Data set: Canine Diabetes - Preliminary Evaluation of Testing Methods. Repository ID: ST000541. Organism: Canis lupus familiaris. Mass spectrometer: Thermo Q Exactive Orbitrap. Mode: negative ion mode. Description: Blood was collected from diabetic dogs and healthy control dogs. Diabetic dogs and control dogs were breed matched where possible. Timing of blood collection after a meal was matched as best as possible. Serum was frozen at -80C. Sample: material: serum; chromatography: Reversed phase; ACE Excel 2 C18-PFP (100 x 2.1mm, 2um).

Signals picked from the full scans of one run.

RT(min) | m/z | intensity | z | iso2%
6.73 | 293.0755 | 3.8e4 | - | -
6.73 | 185.9992 | 3.6e4 | - | -
6.74 | 155.9915 | 6.1e4 | - | -
6.74 | 198.0521 | 3.5e4 | - | -
6.76 | 143.0714 | 1.7e5 | - | -
6.76 | 315.0834 | 6.5e4 | - | -
6.76 | 212.0540 | 5.0e4 | - | -
6.76 | 187.0614 | 3.8e4 | - | -
6.76 | 105.0191 | 3.4e4 | - | -
6.76 | 231.0775 | 3.4e4 | - | -
6.77 | 168.0666 | 6.2e4 | - | -
6.79 | 265.0829 | 2.7e5 | - | -
6.79 | 111.0200 | 1.7e5 | - | -
6.79 | 127.0150 | 1.2e5 | - | -
6.79 | 210.0521 | 3.6e4 | - | -
6.79 | 170.0571 | 3.3e4 | - | -
6.80 | 261.9848 | 4.0e5 | - | -
6.80 | 146.9612 | 2.6e5 | - | -
6.80 | 234.9740 | 1.5e5 | - | -
6.80 | 246.9917 | 9.3e4 | - | -
6.80 | 187.1088 | 5.2e4 | - | -
6.80 | 257.0540 | 3.7e4 | - | -
6.80 | 330.9743 | 3.5e4 | - | -
6.81 | 235.0724 | 3.9e5 | - | -
6.81 | 167.0350 | 9.7e4 | - | -
6.81 | 286.9843 | 7.2e4 | - | -
6.81 | 217.9890 | 4.9e4 | - | -
6.83 | 250.9689 | 2.2e5 | - | -
6.83 | 123.0201 | 1.1e5 | - | -
6.83 | 227.1038 | 7.4e4 | - | -
6.83 | 199.0070 | 3.9e4 | - | -
6.84 | 157.0506 | 2.1e5 | - | -
6.84 | 245.1141 | 1.8e5 | - | -
6.84 | 290.0343 | 9.3e4 | - | -
6.86 | 230.9968 | 3.0e5 | - | -
6.86 | 178.9772 | 8.2e4 | - | -
6.86 | 310.0002 | 6.7e4 | - | -
6.86 | 187.0142 | 6.2e4 | - | -
6.86 | 115.0764 | 4.9e4 | - | -
6.86 | 265.0307 | 4.5e4 | - | -
6.87 | 197.0431 | 3.0e5 | - | -
6.87 | 131.0714 | 2.8e5 | 1 | -
6.87 | 259.0133 | 1.1e5 | - | -
6.87 | 176.9862 | 7.5e4 | - | -
6.87 | 159.0663 | 6.8e4 | - | -
6.87 | 186.0771 | 6.7e4 | - | -
6.87 | 219.0878 | 6.3e4 | - | -
6.87 | 182.0459 | 6.1e4 | - | -
6.87 | 150.0309 | 5.0e4 | - | -
6.87 | 238.9690 | 4.9e4 | - | -
6.87 | 287.0383 | 3.7e4 | - | -
6.87 | 200.0928 | 3.7e4 | - | -
6.87 | 241.0330 | 3.5e4 | - | -
6.89 | 219.0775 | 1.9e5 | 1 | -
6.89 | 291.0180 | 7.8e4 | - | -
6.89 | 359.0556 | 6.5e4 | - | -
6.89 | 135.0311 | 3.9e4 | - | -
6.89 | 156.0415 | 3.9e4 | - | -
6.90 | 92.0250 | 1.8e5 | - | -
6.90 | 206.0459 | 9.8e4 | - | -
6.90 | 243.9918 | 3.5e4 | - | -
6.91 | 193.0539 | 1.8e5 | 1 | -
6.91 | 127.0402 | 1.3e5 | - | -
6.91 | 203.0020 | 8.8e4 | - | -
6.93 | 218.0492 | 1.2e5 | 1 | -
6.93 | 278.0705 | 5.5e4 | - | -
6.94 | 181.0506 | 4.7e5 | - | -
6.94 | 242.0428 | 9.5e4 | - | -
6.94 | 143.0462 | 6.6e4 | - | -
6.94 | 130.0663 | 6.0e4 | - | -
6.94 | 202.0180 | 4.6e4 | - | -
6.95 | 176.0387 | 1.7e5 | - | -
6.97 | 229.1192 | 4.4e5 | 1 | -
6.97 | 163.0436 | 6.2e4 | - | -
7.00 | 303.0720 | 1.9e5 | - | -
7.01 | 279.0986 | 1.4e5 | - | -
7.04 | 310.1156 | 2.2e5 | - | -
7.04 | 167.0326 | 7.4e4 | - | -
7.04 | 134.0361 | 7.0e4 | - | -
7.04 | 213.0381 | 4.2e4 | - | -
7.07 | 277.0826 | 7.2e4 | - | -
7.07 | 302.1359 | 4.3e4 | - | -
7.07 | 288.0184 | 3.4e4 | - | -
7.08 | 244.0380 | 1.9e5 | - | -
7.08 | 230.0432 | 1.4e5 | - | -
7.08 | 338.0196 | 1.3e5 | - | -
7.08 | 74.0240 | 8.9e4 | - | -
7.10 | 97.0404 | 7.6e4 | - | -
7.11 | 229.9763 | 2.5e5 | - | -
7.11 | 227.1037 | 1.8e5 | 1 | -
7.11 | 162.0231 | 8.2e4 | 1 | -
7.11 | 184.0615 | 4.3e4 | - | -
7.13 | 284.0347 | 3.4e5 | - | -
7.13 | 232.9762 | 1.3e5 | - | -
7.13 | 130.0873 | 6.3e4 | - | -
7.13 | 388.0820 | 4.3e4 | - | -
7.13 | 119.9470 | 4.0e4 | - | -
7.13 | 135.0201 | 4.0e4 | - | -
7.14 | 176.0750 | 2.8e5 | 1 | -
7.14 | 245.1141 | 2.3e5 | - | -
7.16 | 113.0355 | 2.1e5 | - | -
7.16 | 125.0357 | 1.9e5 | - | -
7.16 | 308.1172 | 1.2e5 | - | -
7.16 | 155.0463 | 7.2e4 | - | -
7.16 | 110.0359 | 7.2e4 | - | -
7.16 | 180.0415 | 6.8e4 | - | -
7.16 | 126.0309 | 6.0e4 | - | -
7.16 | 120.0568 | 4.5e4 | - | -
7.16 | 119.0251 | 4.2e4 | - | -
7.16 | 219.0516 | 3.5e4 | - | -
7.17 | 141.0306 | 2.6e5 | - | -
7.17 | 321.1069 | 2.5e5 | - | -
7.17 | 204.9811 | 2.0e5 | - | -
7.17 | 152.0466 | 1.9e5 | - | -
7.17 | 109.0407 | 1.8e5 | - | -
7.17 | 122.0361 | 1.7e5 | 1 | -
7.17 | 107.0250 | 1.5e5 | - | -
7.17 | 136.0517 | 1.2e5 | - | -
7.17 | 116.0353 | 1.2e5 | - | -
7.17 | 108.0202 | 1.1e5 | - | -
7.17 | 124.0517 | 8.0e4 | - | -
7.17 | 95.0247 | 6.9e4 | - | -
7.17 | 164.0466 | 6.6e4 | - | -
7.17 | 165.0302 | 6.0e4 | - | -
7.17 | 182.0569 | 5.0e4 | - | -
7.17 | 166.0622 | 4.3e4 | - | -
7.17 | 175.0975 | 3.5e4 | - | -
7.17 | 129.9758 | 3.4e4 | - | -
7.19 | 279.1019 | 3.2e5 | - | -
7.19 | 302.0679 | 2.1e5 | 1 | -
7.19 | 231.0874 | 3.8e4 | - | -
7.20 | 88.9661 | 4.1e4 | - | -
7.20 | 301.0001 | 3.7e4 | - | -
7.23 | 219.0873 | 1.9e5 | - | -
7.23 | 127.0514 | 8.6e4 | - | -
7.23 | 301.9953 | 6.5e4 | - | -
7.23 | 79.9563 | 6.4e4 | - | -
7.23 | 141.0558 | 6.2e4 | - | -
7.23 | 230.9558 | 4.4e4 | - | -
7.23 | 189.0774 | 4.3e4 | - | -
7.23 | 139.0513 | 4.0e4 | - | -
7.24 | 261.0073 | 3.7e5 | - | -
7.24 | 346.9755 | 1.8e5 | - | -
7.24 | 274.9763 | 1.8e5 | - | -
7.24 | 328.9948 | 1.8e5 | - | -
7.24 | 137.0600 | 1.5e5 | - | -
7.24 | 352.9924 | 1.4e5 | - | -
7.24 | 157.0506 | 8.7e4 | - | -
7.24 | 175.0248 | 8.1e4 | - | -
7.24 | 137.0241 | 7.5e4 | - | -
7.24 | 193.0354 | 6.5e4 | - | -
7.24 | 276.9729 | 6.0e4 | - | -
7.24 | 215.0017 | 5.0e4 | - | -
7.25 | 232.9762 | 7.7e4 | - | -
7.25 | 144.0666 | 4.7e4 | - | -
7.27 | 230.9968 | 3.9e5 | - | -
7.27 | 136.8629 | 3.3e5 | - | -
7.27 | 125.8999 | 1.2e5 | - | -
7.27 | 180.9235 | 5.7e4 | - | -
7.27 | 182.9212 | 4.1e4 | - | -
7.27 | 223.7981 | 3.8e4 | - | -
7.28 | 123.9021 | 1.8e5 | - | -
7.28 | 114.9362 | 6.4e4 | - | -
7.28 | 171.0122 | 6.3e4 | - | -
7.28 | 138.8602 | 4.2e4 | - | -
7.30 | 130.0874 | 1.0e5 | - | -
7.30 | 245.1031 | 4.4e4 | - | -
7.31 | 99.0449 | 1.6e5 | - | -
7.31 | 143.0714 | 1.1e5 | - | -
7.31 | 187.0613 | 1.0e5 | - | -
7.31 | 143.0350 | 8.4e4 | - | -
7.31 | 209.0491 | 6.7e4 | - | -
7.31 | 327.0293 | 5.3e4 | - | -
7.31 | 116.9345 | 3.3e4 | - | -
7.32 | 242.9433 | 4.0e5 | - | -
7.32 | 304.9141 | 9.7e4 | - | -
7.32 | 232.9147 | 6.7e4 | - | -
7.32 | 302.0340 | 6.0e4 | - | -
7.34 | 180.8996 | 7.0e4 | - | -
7.34 | 128.0354 | 6.4e4 | - | -
7.34 | 154.8986 | 3.7e4 | - | -
7.35 | 106.0409 | 3.1e5 | - | -
7.35 | 231.9919 | 9.2e4 | - | -
7.37 | 240.9788 | 2.2e5 | 1 | -
7.37 | 93.0338 | 1.3e5 | - | -
7.37 | 302.9491 | 7.5e4 | - | -
7.37 | 230.9492 | 6.6e4 | - | -
7.37 | 284.9685 | 6.0e4 | - | -
7.37 | 257.9690 | 4.5e4 | - | -
7.37 | 368.9718 | 4.0e4 | - | -
7.37 | 249.0068 | 3.9e4 | - | -
7.38 | 212.0022 | 3.9e5 | 1 | 5
7.38 | 125.0245 | 1.8e5 | - | -
7.38 | 277.0020 | 1.4e5 | - | -
7.38 | 227.9972 | 8.9e4 | - | -
7.38 | 154.0511 | 7.8e4 | - | -
7.38 | 308.9662 | 6.4e4 | - | -
7.38 | 79.9565 | 5.2e4 | - | -
7.40 | 211.0611 | 3.5e5 | 1 | -
7.41 | 92.0067 | 1.7e5 | - | -
7.41 | 365.1354 | 9.4e4 | - | -
7.41 | 305.0339 | 8.9e4 | - | -
7.41 | 113.0607 | 5.6e4 | - | -
7.41 | 291.0180 | 5.5e4 | - | -
7.41 | 203.0567 | 3.7e4 | - | -
7.41 | 85.0653 | 3.4e4 | - | -
7.42 | 190.0543 | 3.0e5 | - | -
7.42 | 259.0134 | 2.7e5 | 1 | -
7.42 | 164.8361 | 2.0e5 | - | -
7.42 | 230.9967 | 1.9e5 | - | -
7.42 | 227.1037 | 1.9e5 | - | -
7.42 | 306.0053 | 1.5e5 | 1 | -
7.42 | 187.0143 | 1.4e5 | - | -
7.42 | 164.9474 | 1.2e5 | - | -
7.42 | 186.0772 | 9.9e4 | - | -
7.42 | 274.1448 | 7.6e4 | - | -
7.42 | 226.9179 | 6.4e4 | - | -
7.42 | 263.0229 | 5.9e4 | - | -
7.42 | 327.0006 | 5.7e4 | - | -
7.42 | 189.0113 | 4.9e4 | - | -
7.42 | 170.8333 | 4.6e4 | - | -
7.42 | 274.9866 | 4.1e4 | - | -
7.42 | 172.8308 | 3.9e4 | - | -
7.42 | 329.1219 | 3.8e4 | - | -
7.44 | 110.0247 | 2.0e5 | - | -
7.44 | 221.0124 | 1.1e5 | - | -
7.44 | 265.0305 | 9.9e4 | - | -
7.44 | 124.0405 | 9.5e4 | - | -
7.44 | 115.0764 | 5.7e4 | - | -
7.44 | 281.1008 | 4.7e4 | - | -
7.44 | 200.0928 | 3.9e4 | - | -
7.44 | 224.1038 | 3.6e4 | - | -
7.44 | 188.0929 | 3.5e4 | - | -
7.44 | 243.0487 | 3.3e4 | - | -
7.45 | 151.0401 | 3.4e5 | - | -
7.45 | 208.0617 | 5.9e4 | - | -
7.45 | 204.9808 | 4.6e4 | - | -
7.45 | 285.0048 | 4.1e4 | - | -
7.46 | 247.0280 | 4.4e5 | 1 | -
7.46 | 299.0706 | 3.8e5 | - | -
7.46 | 204.0299 | 2.1e5 | - | -
7.46 | 199.0608 | 7.9e4 | - | -
7.48 | 311.0086 | 2.2e5 | - | -
7.48 | 239.0093 | 1.9e5 | - | -
7.48 | 264.9845 | 1.3e5 | - | -
7.48 | 317.0254 | 1.2e5 | - | -
7.48 | 167.0386 | 1.1e5 | - | -
7.48 | 293.0282 | 7.6e4 | - | -
7.48 | 230.1032 | 7.1e4 | - | -
7.48 | 241.0064 | 6.1e4 | - | -
7.48 | 162.0310 | 3.5e4 | - | -
7.49 | 202.1085 | 8.1e4 | - | -
7.51 | 158.9786 | 1.3e5 | - | -
7.51 | 246.0075 | 4.1e4 | - | -
7.51 | 190.0511 | 3.6e4 | - | -
7.52 | 295.0913 | 1.8e5 | - | -
7.52 | 262.0719 | 1.1e5 | - | -
7.52 | 178.9490 | 7.5e4 | - | -
7.52 | 285.0620 | 5.5e4 | - | -
7.53 | 208.0616 | 2.4e5 | - | -
7.53 | 275.1157 | 1.1e5 | - | -
7.53 | 248.9604 | 1.1e5 | - | -
7.53 | 252.9788 | 8.2e4 | - | -
7.53 | 170.9443 | 5.0e4 | - | -
7.53 | 258.9149 | 4.3e4 | - | -
7.53 | 197.9632 | 4.0e4 | - | -
7.55 | 190.9285 | 3.6e5 | - | -
7.55 | 261.0073 | 1.9e5 | - | -
7.55 | 166.9243 | 1.3e5 | - | -
7.55 | 310.9314 | 7.1e4 | - | -
7.55 | 230.9561 | 5.3e4 | - | -
7.56 | 164.9272 | 4.2e5 | - | -
7.56 | 157.0506 | 3.4e5 | - | -
7.56 | 172.0405 | 2.7e5 | - | -
7.56 | 146.9386 | 2.6e5 | - | -
7.56 | 152.9786 | 1.7e5 | - | -
7.56 | 172.0980 | 1.6e5 | - | -
7.56 | 297.9130 | 1.2e5 | - | -
7.56 | 173.0486 | 1.1e5 | - | -
7.56 | 130.0662 | 1.0e5 | - | -
7.56 | 241.0357 | 1.0e5 | - | -
7.56 | 242.0427 | 8.4e4 | - | -
7.56 | 170.8710 | 8.3e4 | - | -
7.56 | 169.0508 | 7.7e4 | - | -
7.56 | 172.8679 | 4.8e4 | - | -
7.56 | 152.0356 | 4.5e4 | - | -
7.56 | 126.8811 | 4.4e4 | - | -
7.56 | 286.0333 | 4.0e4 | - | -
7.56 | 128.0507 | 4.0e4 | - | -
7.56 | 158.8467 | 3.3e4 | - | -
7.58 | 144.0456 | 4.1e5 | - | -
7.58 | 98.0245 | 1.3e5 | - | -
7.58 | 140.0466 | 7.9e4 | - | -
7.58 | 245.0123 | 5.6e4 | - | -
7.58 | 187.0975 | 5.4e4 | - | -
7.58 | 102.9489 | 3.8e4 | - | -
7.59 | 295.0912 | 2.6e5 | - | -
7.59 | 199.0595 | 1.1e5 | - | -
7.59 | 246.0802 | 9.0e4 | - | -
7.61 | 311.0743 | 3.9e5 | - | -
7.61 | 170.0823 | 3.6e5 | - | -
7.61 | 249.0073 | 3.0e5 | - | -
7.61 | 248.0962 | 2.3e5 | - | -
7.61 | 188.0930 | 1.7e5 | - | -
7.61 | 247.0278 | 1.6e5 | - | -
7.61 | 245.1029 | 1.6e5 | - | -
7.61 | 251.0672 | 1.3e5 | - | -
7.61 | 156.0666 | 7.1e4 | - | -
7.61 | 247.0397 | 6.6e4 | - | -
7.61 | 121.0408 | 5.0e4 | - | -
7.61 | 293.0502 | 4.8e4 | - | -
7.61 | 124.0278 | 3.9e4 | - | -
7.61 | 304.1187 | 3.5e4 | - | -
7.62 | 133.0143 | 4.4e5 | - | -
7.62 | 116.0504 | 4.0e5 | - | -
7.62 | 243.9918 | 3.0e5 | - | -
7.62 | 201.0672 | 2.6e5 | - | -
7.62 | 497.1416 | 2.6e5 | - | -
7.62 | 279.0985 | 2.5e5 | - | -
7.62 | 132.9951 | 2.2e5 | - | -
7.62 | 241.0565 | 2.1e5 | - | -
7.62 | 145.0507 | 2.1e5 | - | -
7.62 | 263.0383 | 1.8e5 | - | -
7.62 | 219.0779 | 1.6e5 | 1 | -
7.62 | 302.0340 | 1.5e5 | - | -
7.62 | 291.0187 | 1.4e5 | - | -
7.62 | 251.0185 | 1.1e5 | - | -
7.62 | 74.0239 | 1.1e5 | - | -
7.62 | 215.0924 | 8.4e4 | - | -
7.62 | 210.9719 | 8.1e4 | - | -
7.62 | 247.0717 | 7.8e4 | - | -
7.62 | 348.1302 | 6.8e4 | - | -
7.62 | 94.9804 | 6.4e4 | - | -
7.62 | 82.9537 | 6.2e4 | - | -
7.62 | 148.0517 | 5.9e4 | - | -
7.62 | 262.0718 | 5.3e4 | - | -
7.62 | 273.0974 | 4.8e4 | - | -
7.62 | 163.0625 | 4.8e4 | - | -
7.62 | 229.0612 | 4.5e4 | - | -
7.62 | 199.0068 | 4.5e4 | - | -
7.62 | 189.0772 | 4.4e4 | - | -
7.62 | 154.0622 | 4.3e4 | - | -
7.62 | 147.0300 | 4.3e4 | - | -
7.62 | 224.0574 | 3.8e4 | - | -
7.62 | 71.0132 | 3.6e4 | - | -
7.62 | 182.0571 | 3.5e4 | - | -
7.62 | 184.9916 | 3.4e4 | - | -
7.63 | 165.0193 | 4.2e5 | 1 | -
7.63 | 339.0574 | 2.9e5 | - | -
7.63 | 80.9744 | 1.8e5 | - | -
7.63 | 202.0720 | 1.6e5 | - | -
7.63 | 181.0000 | 1.4e5 | - | -
7.63 | 187.0613 | 1.3e5 | - | -
7.63 | 225.0633 | 9.9e4 | - | -
7.63 | 117.0193 | 8.3e4 | - | -
7.63 | 323.0417 | 7.2e4 | - | -
7.63 | 233.0121 | 7.0e4 | - | -
7.63 | 129.0307 | 6.7e4 | - | -
7.63 | 259.1189 | 6.7e4 | - | -
7.63 | 231.0874 | 5.1e4 | - | -
7.63 | 243.0875 | 5.0e4 | - | -
7.63 | 215.0022 | 4.9e4 | - | -
7.63 | 126.9051 | 4.7e4 | - | -
7.63 | 148.9546 | 4.3e4 | - | -
7.63 | 177.0410 | 3.9e4 | - | -
7.63 | 137.0243 | 3.3e4 | - | -
7.65 | 238.0754 | 4.0e5 | 1 | -
7.65 | 130.0874 | 2.1e5 | - | -
7.65 | 173.0931 | 2.0e5 | - | -
7.65 | 136.0403 | 1.5e5 | - | -
7.65 | 175.0249 | 1.5e5 | - | -
7.65 | 97.0041 | 1.3e5 | - | -
7.65 | 380.0603 | 1.2e5 | - | -
7.65 | 349.0125 | 1.1e5 | - | -
7.65 | 113.0243 | 1.1e5 | - | -
7.65 | 323.0119 | 9.1e4 | - | -
7.65 | 167.0350 | 8.2e4 | - | -
7.65 | 275.0236 | 7.7e4 | - | -
7.65 | 401.0277 | 7.5e4 | - | -
7.65 | 329.0290 | 7.5e4 | - | -
7.65 | 258.0984 | 6.8e4 | - | -
7.65 | 215.9974 | 5.7e4 | - | -
7.65 | 269.0686 | 4.6e4 | - | -
7.65 | 158.0609 | 4.6e4 | - | -
7.65 | 185.0821 | 3.8e4 | - | -
7.65 | 155.0715 | 3.5e4 | - | -
7.66 | 286.0024 | 1.8e5 | - | -
7.66 | 260.9898 | 1.7e5 | - | -
7.66 | 261.0073 | 1.5e5 | - | -
7.66 | 173.0821 | 6.3e4 | - | -
7.68 | 190.0509 | 4.0e5 | 1 | -
7.68 | 226.0276 | 1.8e5 | - | -
7.68 | 245.9939 | 1.6e5 | - | -
7.68 | 216.0301 | 9.5e4 | - | -
7.68 | 172.9410 | 6.5e4 | - | -
7.68 | 273.0127 | 3.5e4 | - | -
7.69 | 317.9931 | 1.7e5 | - | -
7.69 | 218.9458 | 1.5e5 | - | -
7.69 | 324.0101 | 8.5e4 | - | -
7.69 | 245.1030 | 8.0e4 | - | -
